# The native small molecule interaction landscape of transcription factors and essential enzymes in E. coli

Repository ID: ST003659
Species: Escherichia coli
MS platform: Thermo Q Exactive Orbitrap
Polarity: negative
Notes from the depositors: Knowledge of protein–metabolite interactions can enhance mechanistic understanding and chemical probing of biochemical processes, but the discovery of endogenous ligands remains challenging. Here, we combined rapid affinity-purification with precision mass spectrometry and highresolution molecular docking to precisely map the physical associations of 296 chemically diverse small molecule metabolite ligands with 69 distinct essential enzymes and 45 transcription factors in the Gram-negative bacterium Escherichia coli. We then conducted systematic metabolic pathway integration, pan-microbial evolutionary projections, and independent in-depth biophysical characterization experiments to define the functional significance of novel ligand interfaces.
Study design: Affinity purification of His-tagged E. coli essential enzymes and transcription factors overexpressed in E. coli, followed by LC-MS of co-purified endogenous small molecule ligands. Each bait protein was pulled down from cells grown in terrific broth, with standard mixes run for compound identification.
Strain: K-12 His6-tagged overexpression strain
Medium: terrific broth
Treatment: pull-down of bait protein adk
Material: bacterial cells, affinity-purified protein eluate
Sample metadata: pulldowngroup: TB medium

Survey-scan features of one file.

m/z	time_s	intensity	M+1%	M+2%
479.304	532	2.8e6	32	-
447.133	532	2.0e6	-	-
403.306	532	1.8e6	-	-
671.267	532	1.2e6	-	-
901.446	532	9.8e5	-	-
375.257	532	9.0e5	24	-
477.325	532	7.0e5	39	-
461.294	532	5.2e5	34	-
443.242	532	4.0e5	-	-
433.244	532	2.1e5	-	-
523.239	532	2.1e5	-	-
409.245	535	1.8e5	-	-
793.568	536	3.4e5	-	-
501.229	536	3.2e5	-	-
419.301	536	2.8e5	-	-
485.068	543	4.9e5	-	-
250.144	547	3.1e5	-	-
453.270	549	1.1e6	33	-
511.257	549	8.6e5	36	-
435.260	549	8.1e5	24	-
648.418	549	2.1e5	-	-
391.288	550	5.9e5	-	-
367.243	550	3.6e5	-	-
423.420	553	2.1e5	-	-
242.176	568	6.2e5	-	-
314.077	568	3.0e5	-	-
240.058	568	2.1e5	-	-
825.107	569	6.9e5	-	-
951.233	569	6.5e5	92	77
313.078	571	1.5e6	-	-
223.028	571	9.9e5	-	-
149.008	571	5.9e5	-	-
1173.759	571	3.5e5	74	-
315.075	571	1.8e5	-	-
165.040	572	2.0e6	4	6
239.059	572	1.3e6	-	-
297.046	572	2.8e5	-	-
166.039	572	2.0e5	-	-
367.358	577	2.0e5	-	-
1442.934	579	2.2e5	-	-
1211.752	580	8.2e5	-	-
1175.775	581	4.4e6	81	38
1213.754	581	5.0e5	-	-
1238.771	581	3.3e5	82	-
1221.780	583	2.5e5	72	-
1212.756	586	7.0e5	-	-
1214.755	586	2.9e5	-	-
1441.930	586	2.4e5	-	-
265.261	586	2.1e5	-	-
451.545	586	2.0e5	-	-
